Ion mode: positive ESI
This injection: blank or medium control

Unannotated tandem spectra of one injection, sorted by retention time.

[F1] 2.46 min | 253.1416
52.0689 5
56.0501 4
58.0657 8
59.0496 8
71.0495 13
87.0441 13
95.0602 6
103.0756 6
112.8630 6
115.0758 7
117.0548 9
120.8455 5
131.0702 7
159.8672 5
253.1410 100

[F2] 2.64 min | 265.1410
53.0030 5
57.0340 5
57.9812 5
58.0656 14
59.0496 7
71.0496 5
80.9478 6
91.8891 6
98.0962 5
101.0595 7
121.0653 6
128.9536 13
133.0861 11
157.0496 8
164.0493 6
165.1171 6
207.7604 6
265.1411 100

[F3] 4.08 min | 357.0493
61.0109 3
73.0471 56
74.0466 3
75.0263 3
90.9766 38
91.0574 100
92.0570 5
92.0607 3
93.0365 2
123.0809 3
159.1201 2
164.9211 3
220.9343 23
288.9220 9
324.9864 9
325.9867 3
341.0167 3
342.9969 9

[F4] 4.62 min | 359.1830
57.0791 7
71.9377 6
81.0702 7
83.9189 6
85.0284 7
87.9759 6
90.9766 16
91.8893 7
95.0856 8
97.0647 7
123.0805 9
131.0612 8
132.9381 6
143.9919 7
186.9128 6
210.8348 7
337.0948 9
359.1829 100

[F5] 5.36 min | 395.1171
89.0598 7
91.8881 6
105.8476 4
126.0372 3
133.0864 4
167.0863 7
195.8336 4
267.2591 4
368.2080 4
395.1169 100

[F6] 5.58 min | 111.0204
56.9652 2
70.0654 3
72.9373 4
77.9989 15
83.0605 2
87.0041 100
88.0043 64
89.0020 24
90.9478 3
96.0094 10
97.0096 20
98.0074 8

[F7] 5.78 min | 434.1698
90.9766 22
91.8881 13
97.0649 7
105.0336 25
105.0701 7
107.8615 7
149.0450 18
149.0598 100
150.0630 10
162.9980 7
167.0555 14
220.9345 10
223.0637 36
224.0644 10
225.0430 16
245.2360 7
289.2851 7
297.0830 10
